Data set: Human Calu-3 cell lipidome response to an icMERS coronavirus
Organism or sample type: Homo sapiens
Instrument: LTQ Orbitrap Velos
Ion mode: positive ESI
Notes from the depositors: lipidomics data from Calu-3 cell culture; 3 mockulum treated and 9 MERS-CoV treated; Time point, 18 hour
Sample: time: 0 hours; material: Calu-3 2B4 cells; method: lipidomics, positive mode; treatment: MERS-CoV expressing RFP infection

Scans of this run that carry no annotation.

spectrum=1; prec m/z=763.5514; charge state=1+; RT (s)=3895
mz | Int.
183.992 | 100
185.025 | 18
186.080 | 8
578.679 | 30
622.686 | 11
639.764 | 15
664.576 | 23
703.844 | 10
744.805 | 15
745.754 | 31
END

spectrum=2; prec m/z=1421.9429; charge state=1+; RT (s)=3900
mz | Int.
95.085 | 4
121.101 | 3
176.992 | 4
237.221 | 5
256.959 | 13
274.969 | 100
547.471 | 21
573.487 | 31
575.503 | 31
601.519 | 19
END

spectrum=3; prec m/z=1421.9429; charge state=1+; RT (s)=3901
mz | Int.
547.524 | 20
573.507 | 35
575.536 | 33
601.532 | 21
821.471 | 58
823.460 | 6
847.491 | 100
849.512 | 86
873.483 | 7
875.515 | 66
END

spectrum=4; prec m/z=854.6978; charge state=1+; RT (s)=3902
mz | Int.
184.024 | 73
185.074 | 3
655.696 | 4
712.879 | 4
713.802 | 100
794.732 | 7
795.776 | 14
796.885 | 2
836.031 | 2
836.854 | 4
END

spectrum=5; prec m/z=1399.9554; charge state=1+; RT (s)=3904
mz | Int.
597.620 | 43
840.938 | 45
849.721 | 56
850.535 | 44
851.368 | 53
852.609 | 56
894.559 | 39
1037.804 | 42
1364.427 | 44
1382.281 | 100
END

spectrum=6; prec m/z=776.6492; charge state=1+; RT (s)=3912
mz | Int.
183.971 | 100
385.279 | 4
390.256 | 3
392.307 | 11
577.570 | 5
591.607 | 11
635.547 | 3
652.711 | 4
733.592 | 2
758.721 | 6
END

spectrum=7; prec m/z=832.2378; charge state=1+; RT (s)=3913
mz | Int.
149.045 | 26
221.085 | 45
225.043 | 14
281.051 | 45
285.010 | 17
299.062 | 29
341.018 | 25
355.070 | 100
359.029 | 17
415.037 | 24
END

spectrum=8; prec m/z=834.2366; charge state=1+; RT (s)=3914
mz | Int.
149.045 | 46
221.084 | 61
225.043 | 23
281.051 | 55
285.010 | 25
299.061 | 36
341.017 | 25
355.070 | 100
356.071 | 51
357.068 | 66
END

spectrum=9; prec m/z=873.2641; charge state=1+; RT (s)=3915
mz | Int.
184.056 | 98
185.041 | 30
599.638 | 71
687.802 | 57
771.675 | 24
813.032 | 22
813.742 | 87
814.721 | 54
854.958 | 92
855.915 | 100
END

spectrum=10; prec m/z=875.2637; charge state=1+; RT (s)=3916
mz | Int.
601.602 | 22
689.709 | 19
690.834 | 21
733.751 | 14
734.830 | 11
815.691 | 100
816.654 | 57
831.700 | 15
856.819 | 12
857.993 | 11
END

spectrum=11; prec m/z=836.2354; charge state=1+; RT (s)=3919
mz | Int.
149.045 | 45
164.008 | 36
221.084 | 62
281.051 | 43
283.048 | 37
299.061 | 30
355.070 | 55
356.070 | 51
357.067 | 100
358.068 | 30
END

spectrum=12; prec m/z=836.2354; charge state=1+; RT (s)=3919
mz | Int.
355.088 | 51
356.087 | 50
357.114 | 100
358.172 | 37
359.105 | 31
476.451 | 61
776.697 | 29
777.713 | 30
792.702 | 72
793.706 | 21
END

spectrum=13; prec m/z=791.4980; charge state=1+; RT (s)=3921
mz | Int.
184.004 | 14
321.985 | 21
417.465 | 51
435.484 | 100
606.645 | 63
649.736 | 12
650.717 | 9
667.673 | 10
773.911 | 12
774.585 | 12
END

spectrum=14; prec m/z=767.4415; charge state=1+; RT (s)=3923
mz | Int.
375.406 | 43
393.396 | 100
626.557 | 26
642.724 | 30
647.737 | 36
669.669 | 46
707.539 | 48
708.706 | 51
749.733 | 36
750.520 | 27
END

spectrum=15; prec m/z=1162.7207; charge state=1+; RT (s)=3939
mz | Int.
580.635 | 69
602.783 | 25
866.742 | 59
894.650 | 25
1103.082 | 70
1118.558 | 64
1131.256 | 27
1144.118 | 52
1145.115 | 100
1154.099 | 47
END

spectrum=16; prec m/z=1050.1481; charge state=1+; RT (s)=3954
mz | Int.
268.300 | 2
269.303 | 2
296.331 | 2
297.335 | 2
507.569 | 2
508.573 | 1
524.577 | 48
525.580 | 100
526.583 | 57
527.586 | 5
END

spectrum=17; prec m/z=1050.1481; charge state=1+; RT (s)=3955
mz | Int.
525.034 | 100
525.767 | 92
526.557 | 47
527.339 | 1
END

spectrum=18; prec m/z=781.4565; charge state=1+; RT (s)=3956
mz | Int.
340.009 | 22
389.434 | 52
390.421 | 6
406.831 | 9
407.478 | 100
408.407 | 12
723.570 | 6
763.824 | 5
764.505 | 13
765.508 | 2
END

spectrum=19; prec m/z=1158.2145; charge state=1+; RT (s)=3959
mz | Int.
532.444 | 86
533.342 | 59
575.425 | 15
1072.124 | 16
1097.961 | 48
1099.010 | 23
1100.252 | 20
1128.597 | 15
1140.043 | 100
1140.955 | 34
END

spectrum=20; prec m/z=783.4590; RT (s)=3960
mz | Int.
340.033 | 34
341.051 | 11
342.111 | 28
389.476 | 59
406.252 | 6
653.503 | 5
723.641 | 46
724.672 | 26
765.009 | 11
766.329 | 100
END

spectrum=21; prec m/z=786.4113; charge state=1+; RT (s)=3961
mz | Int.
95.085 | 2
124.999 | 2
184.073 | 100
313.274 | 3
339.289 | 11
367.320 | 4
392.292 | 3
395.351 | 21
423.384 | 2
786.414 | 22
END

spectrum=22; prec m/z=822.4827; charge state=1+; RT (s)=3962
mz | Int.
184.021 | 100
549.633 | 5
637.749 | 5
681.643 | 8
698.858 | 6
762.699 | 6
763.654 | 87
779.743 | 39
803.872 | 4
804.848 | 23
END

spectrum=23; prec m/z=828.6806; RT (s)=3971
mz | Int.
183.992 | 100
629.724 | 2
645.682 | 1
687.691 | 10
768.873 | 4
769.706 | 2
770.693 | 1
809.983 | 2
810.836 | 7
811.714 | 2
END

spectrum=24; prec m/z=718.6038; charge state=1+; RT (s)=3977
mz | Int.
125.000 | 1
184.073 | 100
524.576 | 25
577.519 | 3
END

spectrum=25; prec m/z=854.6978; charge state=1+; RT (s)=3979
mz | Int.
184.031 | 100
655.779 | 5
712.836 | 5
713.797 | 20
794.798 | 8
795.752 | 21
810.786 | 8
811.765 | 29
835.840 | 4
836.924 | 9
END

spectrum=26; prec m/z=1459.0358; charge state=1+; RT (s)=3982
mz | Int.
853.739 | 44
857.589 | 34
858.624 | 32
867.634 | 43
871.604 | 83
875.602 | 20
884.848 | 24
885.651 | 100
897.700 | 29
899.789 | 22
END

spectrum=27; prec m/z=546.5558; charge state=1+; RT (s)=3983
mz | Int.
293.290 | 46
294.308 | 98
321.355 | 55
322.354 | 100
323.321 | 8
447.457 | 9
489.194 | 7
528.597 | 34
529.542 | 50
531.736 | 10
END

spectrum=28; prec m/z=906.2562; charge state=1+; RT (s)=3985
mz | Int.
149.045 | 38
184.073 | 71
221.085 | 68
225.043 | 32
281.051 | 48
299.062 | 30
341.018 | 80
355.070 | 100
359.029 | 55
429.089 | 34
END

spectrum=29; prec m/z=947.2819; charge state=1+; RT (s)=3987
mz | Int.
784.767 | 11
864.823 | 28
865.839 | 29
886.826 | 27
887.899 | 29
889.062 | 13
911.197 | 16
912.030 | 12
928.938 | 100
929.963 | 63
END

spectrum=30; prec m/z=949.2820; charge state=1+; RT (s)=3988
mz | Int.
864.844 | 40
866.812 | 54
867.894 | 19
888.896 | 25
889.801 | 26
890.699 | 28
891.930 | 19
913.978 | 19
930.901 | 68
932.019 | 100
END

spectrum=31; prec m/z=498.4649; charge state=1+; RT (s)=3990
mz | Int.
497.344 | 1
497.548 | 14
498.250 | 1
498.311 | 1
498.347 | 1
498.466 | 100
498.548 | 3
498.679 | 1
498.715 | 1
END

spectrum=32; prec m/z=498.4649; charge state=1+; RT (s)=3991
mz | Int.
317.022 | 21
438.170 | 39
480.503 | 100
481.510 | 81
END

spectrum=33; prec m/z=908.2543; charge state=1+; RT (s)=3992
mz | Int.
149.045 | 67
184.073 | 67
221.084 | 100
225.043 | 53
281.051 | 62
341.018 | 83
355.070 | 98
356.070 | 50
357.068 | 53
359.029 | 59
END

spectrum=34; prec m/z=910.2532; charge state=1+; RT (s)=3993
mz | Int.
149.045 | 81
221.084 | 99
281.051 | 49
341.018 | 54
343.015 | 85
355.070 | 69
356.070 | 66
357.067 | 100
359.031 | 46
361.027 | 52
END

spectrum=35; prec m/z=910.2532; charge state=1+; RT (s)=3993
mz | Int.
343.067 | 22
355.106 | 29
356.132 | 30
357.111 | 54
429.152 | 45
430.150 | 45
431.130 | 100
432.133 | 47
433.141 | 42
893.105 | 17
END

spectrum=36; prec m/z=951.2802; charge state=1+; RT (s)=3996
mz | Int.
865.785 | 68
866.838 | 96
890.883 | 13
891.823 | 34
892.906 | 28
893.899 | 20
915.780 | 12
932.992 | 45
934.020 | 100
934.914 | 14
END

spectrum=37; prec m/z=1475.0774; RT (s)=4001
mz | Int.
853.535 | 50
854.560 | 52
871.548 | 90
872.572 | 91
873.578 | 39
874.592 | 36
881.613 | 58
882.599 | 62
899.597 | 88
900.582 | 100
END

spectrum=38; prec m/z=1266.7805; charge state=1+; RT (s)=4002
mz | Int.
657.557 | 29
659.586 | 21
660.587 | 18
1068.017 | 20
1073.982 | 16
1205.366 | 24
1208.273 | 22
1249.450 | 94
1250.194 | 100
1251.049 | 18
END

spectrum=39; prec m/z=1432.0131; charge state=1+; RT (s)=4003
mz | Int.
575.652 | 40
603.828 | 32
604.745 | 41
857.586 | 45
871.565 | 27
1277.594 | 26
1372.142 | 28
1396.359 | 33
1413.331 | 42
1414.365 | 100
END

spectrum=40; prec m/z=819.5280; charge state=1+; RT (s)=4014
mz | Int.
184.001 | 21
322.019 | 16
445.517 | 54
463.525 | 100
634.646 | 13
673.795 | 20
695.748 | 30
800.956 | 12
801.877 | 18
802.668 | 14
END

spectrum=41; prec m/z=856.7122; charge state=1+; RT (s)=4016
mz | Int.
184.025 | 100
184.942 | 2
592.560 | 3
715.797 | 8
769.460 | 2
796.860 | 3
797.871 | 2
798.809 | 1
837.902 | 2
838.919 | 5
END

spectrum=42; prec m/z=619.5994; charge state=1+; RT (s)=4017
mz | Int.
247.291 | 8
268.280 | 13
297.262 | 8
345.353 | 54
363.350 | 100
368.436 | 27
369.408 | 12
373.370 | 13
391.455 | 22
601.666 | 28
END

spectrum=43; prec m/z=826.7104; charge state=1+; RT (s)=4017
mz | Int.
111.044 | 8
129.054 | 5
146.982 | 7
184.073 | 100
222.014 | 8
441.321 | 6
551.503 | 35
553.446 | 10
621.616 | 6
767.589 | 12
END

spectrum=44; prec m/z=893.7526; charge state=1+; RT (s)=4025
mz | Int.
124.999 | 3
146.981 | 16
184.073 | 100
185.077 | 11
215.213 | 3
524.576 | 30
550.087 | 3
688.639 | 4
710.608 | 10
800.766 | 3
END

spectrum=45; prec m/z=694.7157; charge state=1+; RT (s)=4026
mz | Int.
337.404 | 9
339.407 | 8
352.395 | 9
631.837 | 14
634.589 | 10
636.638 | 48
658.682 | 10
659.763 | 12
676.713 | 100
677.606 | 50
END

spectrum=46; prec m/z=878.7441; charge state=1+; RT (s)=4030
mz | Int.
111.044 | 10
146.982 | 22
184.073 | 100
265.253 | 9
467.337 | 9
579.462 | 18
603.534 | 48
673.648 | 17
695.630 | 15
819.624 | 38
END

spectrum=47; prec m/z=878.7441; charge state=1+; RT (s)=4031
mz | Int.
467.402 | 2
579.551 | 68
580.160 | 2
603.634 | 100
604.626 | 2
818.935 | 2
819.734 | 40
820.440 | 2
860.887 | 3
861.743 | 9
END

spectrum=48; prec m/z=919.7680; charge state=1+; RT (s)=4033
mz | Int.
146.982 | 17
184.073 | 100
185.077 | 10
195.007 | 4
256.219 | 5
550.593 | 21
639.143 | 21
640.142 | 4
736.646 | 10
832.576 | 15
END

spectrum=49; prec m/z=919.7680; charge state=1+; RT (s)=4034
mz | Int.
550.750 | 65
639.376 | 28
736.781 | 27
832.772 | 40
834.733 | 28
859.878 | 51
860.761 | 93
861.836 | 32
900.967 | 51
901.941 | 100
END

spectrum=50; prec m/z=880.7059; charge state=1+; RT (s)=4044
mz | Int.
184.020 | 65
604.771 | 9
605.657 | 12
697.828 | 5
739.806 | 8
819.810 | 9
820.824 | 85
821.797 | 100
837.687 | 13
862.952 | 8
END

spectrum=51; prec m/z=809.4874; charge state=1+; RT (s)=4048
mz | Int.
291.247 | 1
319.381 | 2
321.302 | 1
333.393 | 2
335.302 | 1
340.005 | 16
416.689 | 2
417.480 | 48
435.447 | 100
792.387 | 17
END

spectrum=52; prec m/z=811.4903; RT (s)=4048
mz | Int.
340.048 | 15
342.063 | 20
417.463 | 64
419.499 | 41
435.508 | 100
436.504 | 50
437.521 | 88
751.658 | 13
752.760 | 13
794.363 | 36
END

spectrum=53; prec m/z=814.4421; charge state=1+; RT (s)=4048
mz | Int.
184.073 | 100
185.077 | 5
207.998 | 5
339.289 | 48
367.321 | 6
395.352 | 8
423.383 | 26
451.414 | 8
476.386 | 8
814.445 | 72
END

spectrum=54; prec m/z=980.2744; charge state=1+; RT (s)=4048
mz | Int.
149.045 | 68
221.084 | 95
225.043 | 50
239.095 | 27
281.051 | 100
299.061 | 64
341.018 | 94
355.070 | 92
359.028 | 67
415.037 | 47
END

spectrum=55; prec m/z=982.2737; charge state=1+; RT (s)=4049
mz | Int.
147.066 | 31
149.045 | 100
221.084 | 85
225.043 | 57
281.051 | 86
285.010 | 34
299.061 | 60
341.017 | 57
355.070 | 28
359.029 | 41
END

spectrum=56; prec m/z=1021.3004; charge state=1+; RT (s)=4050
mz | Int.
613.654 | 28
658.713 | 20
659.785 | 22
878.758 | 33
961.083 | 16
961.973 | 30
962.920 | 23
1003.018 | 100
1003.971 | 64
1005.072 | 21
END

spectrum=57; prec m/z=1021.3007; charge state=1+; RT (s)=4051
mz | Int.
701.120 | 19
782.826 | 29
853.588 | 38
881.021 | 25
909.183 | 15
919.107 | 19
964.884 | 25
971.278 | 16
1005.246 | 24
1006.080 | 100
END

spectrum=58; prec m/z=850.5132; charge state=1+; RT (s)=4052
mz | Int.
146.982 | 36
184.073 | 100
274.970 | 6
399.994 | 5
400.998 | 14
576.511 | 5
645.616 | 18
667.600 | 13
674.946 | 9
791.593 | 45
END

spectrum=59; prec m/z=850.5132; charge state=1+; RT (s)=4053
mz | Int.
184.079 | 3
576.699 | 8
577.626 | 4
651.733 | 6
667.713 | 4
709.817 | 3
768.835 | 3
791.688 | 100
807.636 | 3
832.931 | 7
END

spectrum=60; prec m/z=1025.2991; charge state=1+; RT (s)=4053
mz | Int.
729.601 | 47
730.765 | 23
879.953 | 53
964.342 | 50
965.302 | 60
966.110 | 28
968.028 | 22
990.054 | 24
1007.269 | 100
1008.111 | 100
END
